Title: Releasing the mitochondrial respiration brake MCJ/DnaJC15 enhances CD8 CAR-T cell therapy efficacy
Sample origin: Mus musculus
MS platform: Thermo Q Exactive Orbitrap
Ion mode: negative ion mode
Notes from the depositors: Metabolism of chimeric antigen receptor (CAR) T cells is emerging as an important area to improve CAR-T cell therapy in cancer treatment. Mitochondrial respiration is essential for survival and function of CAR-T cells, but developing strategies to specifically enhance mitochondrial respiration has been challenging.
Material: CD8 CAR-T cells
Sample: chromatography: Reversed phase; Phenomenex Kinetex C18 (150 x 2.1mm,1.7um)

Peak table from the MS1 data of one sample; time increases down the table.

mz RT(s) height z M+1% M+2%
72.017 145 1.3e5 - - -
750.544 145 1.3e5 - - -
421.236 145 1.2e5 - - -
141.019 145 1.1e5 - - -
880.511 145 1.1e5 - - -
313.275 145 8.1e4 - - -
509.350 145 7.3e4 - - -
812.543 145 6.8e4 - - -
551.363 145 6.6e4 - - -
487.419 145 6.4e4 - - -
211.170 146 1.2e5 - - -
100.934 146 8.5e4 - - -
367.285 146 1.4e5 - - -
213.150 146 8.1e4 - - -
95.976 146 7.5e4 - - -
698.656 146 6.9e4 - - -
541.466 146 6.7e4 - - -
385.260 146 6.1e5 1 21 -
277.166 146 2.3e5 - - -
313.143 146 1.1e5 - - -
237.099 146 1.1e5 - - -
183.066 146 8.4e4 - - -
132.868 146 8.0e4 - - -
804.575 146 7.2e4 - - -
295.228 147 4.9e5 - - -
614.563 147 2.3e5 - - -
735.524 147 7.2e4 - - -
279.163 147 6.8e4 - - -
405.228 147 6.7e4 - - -
585.360 147 6.1e4 - - -
185.075 147 1.9e5 - - -
459.351 147 1.1e5 - - -
821.517 147 7.7e4 - - -
110.036 147 7.6e4 - - -
417.212 147 6.3e4 - - -
217.108 147 6.1e4 - - -
447.297 147 5.7e4 - - -
124.052 147 5.9e4 - - -
421.227 147 5.3e4 - - -
241.072 147 1.9e5 - - -
93.824 147 8.2e4 - - -
97.981 147 7.6e4 - - -
297.134 147 7.4e4 - - -
337.143 147 7.0e4 - - -
79.957 147 5.5e4 - - -
87.009 148 4.7e5 - - -
137.941 148 1.2e5 - - -
264.161 148 1.1e5 - - -
347.171 148 7.9e4 - - -
543.446 148 7.6e4 - - -
442.266 148 7.3e4 - - -
325.079 148 5.3e4 - - -
697.653 148 1.3e5 - - -
127.948 148 1.3e5 - - -
281.173 148 1.3e5 - - -
301.166 148 1.1e5 - - -
412.171 148 9.6e4 - - -
420.153 148 9.1e4 - - -
501.398 148 7.5e4 - - -
373.297 148 6.3e4 - - -
505.375 148 5.6e5 1 34 -
673.563 148 3.2e5 1 47 -
129.019 148 1.5e5 - - -
333.220 148 1.4e5 - - -
770.498 148 1.0e5 - - -
439.256 148 9.6e4 - - -
441.304 148 7.9e4 - - -
237.077 148 6.6e4 - - -
375.278 148 2.3e5 - - -
425.327 148 1.3e5 - - -
296.231 148 1.2e5 - - -
565.342 148 1.2e5 - - -
93.824 148 1.1e5 - - -
366.168 148 9.3e4 - - -
808.513 148 8.4e4 - - -
618.485 148 8.3e4 - - -
729.626 148 7.6e4 - - -
167.071 148 7.5e4 - - -
201.957 148 7.2e4 - - -
669.298 148 7.1e4 - - -
335.217 148 6.4e4 - - -
97.066 148 6.3e4 - - -
305.216 149 1.8e5 - - -
192.083 149 1.6e5 - - -
625.523 149 1.5e5 - - -
389.335 149 1.4e5 - - -
563.248 149 1.3e5 - - -
751.546 149 9.1e4 - - -
761.581 149 8.5e4 - - -
112.999 149 7.4e4 - - -
291.200 149 4.2e5 - - -
443.260 149 1.3e5 - - -
513.365 149 1.3e5 - - -
469.283 149 1.0e5 - - -
341.196 149 9.8e4 - - -
257.139 149 7.8e4 - - -
207.103 149 6.7e4 - - -
207.012 149 6.4e4 - - -
723.517 149 1.1e5 - - -
766.539 149 9.8e4 - - -
281.139 149 8.2e4 - - -
445.371 149 7.9e4 - - -
547.422 149 6.8e4 - - -
243.160 149 6.0e4 - - -
119.035 149 5.3e4 - - -
255.124 149 5.1e4 - - -
570.331 150 8.4e4 - - -
171.066 150 1.0e5 - - -
487.419 150 6.8e4 - - -
399.275 150 5.7e5 1 22 -
145.051 150 1.1e5 - - -
742.539 150 9.7e4 - - -
124.007 150 7.8e4 - - -
211.134 150 7.1e4 - - -
381.195 150 6.5e4 - - -
78.986 150 6.5e4 - - -
785.670 150 6.4e4 - - -
143.035 150 1.1e5 - - -
389.340 150 8.8e4 - - -
545.406 150 8.6e4 - - -
270.216 150 7.8e4 - - -
231.087 150 7.3e4 - - -
219.088 150 5.7e4 - - -
771.501 150 5.6e4 - - -
298.247 151 2.0e5 - - -
627.539 151 1.8e5 - - -
426.188 151 1.8e5 - - -
243.124 151 1.2e5 - - -
369.268 151 1.0e5 - - -
86.000 151 9.0e4 - - -
233.155 151 6.6e4 - - -
461.349 151 6.5e4 - - -
145.087 151 5.8e4 - - -
555.482 151 1.8e5 1 49 -
543.296 151 1.2e5 - - -
93.824 151 9.1e4 - - -
273.098 151 8.6e4 - - -
211.098 151 7.4e4 - - -
339.236 151 6.1e4 - - -
730.574 151 2.0e5 - - -
429.214 151 1.1e5 - - -
201.113 151 1.1e5 - - -
116.035 151 8.8e4 - - -
437.248 151 8.7e4 - - -
529.281 151 6.9e4 - - -
615.566 151 6.9e4 - - -
680.413 151 5.9e4 - - -
417.172 151 5.8e4 - - -
300.205 151 5.6e4 - - -
279.164 151 5.2e4 - - -
110.976 151 1.4e5 - - -
538.377 151 1.2e5 - - -
99.045 151 8.4e4 - - -
784.513 151 7.7e4 - - -
905.559 151 7.5e4 - - -
197.118 151 7.1e4 - - -
383.257 151 6.7e4 - - -
189.077 151 6.0e4 - - -
369.301 152 5.0e5 1 25 -
225.186 152 4.0e5 1 20 -
180.034 152 3.2e5 - - -
129.056 152 2.5e5 - - -
629.497 152 2.1e5 1 44 -
201.077 152 1.0e5 - - -
393.312 152 9.3e4 - - -
151.040 152 7.8e4 - - -
873.667 152 6.8e4 - - -
143.108 152 6.3e4 - - -
202.970 152 6.1e4 - - -
299.202 152 2.3e5 - - -
159.066 152 1.9e5 - - -
445.336 152 9.9e4 - - -
394.299 152 9.3e4 - - -
390.295 152 8.7e4 - - -
217.108 152 7.5e4 - - -
403.252 152 6.8e4 - - -
844.607 152 6.5e4 - - -
71.014 152 6.0e4 - - -
395.239 152 5.1e4 - - -
729.571 152 3.3e5 - - -
435.252 152 1.7e5 - - -
501.398 152 6.8e4 - - -
371.138 152 6.0e4 - - -
110.036 152 5.7e4 - - -
551.363 152 5.1e4 - - -
326.188 153 3.8e5 - - -
132.868 153 1.0e5 - - -
445.372 153 8.2e4 - - -
267.144 153 7.9e4 - - -
804.518 153 5.5e4 - - -
353.206 153 5.5e4 - - -
413.231 153 5.2e4 - - -
271.228 153 6.0e5 - - -
375.309 153 1.7e5 - - -
236.971 153 1.4e5 - - -
111.045 153 8.7e4 - - -
339.236 153 7.9e4 - - -
213.015 153 7.2e4 - - -
749.536 153 7.0e4 - - -
102.957 153 6.5e4 - - -
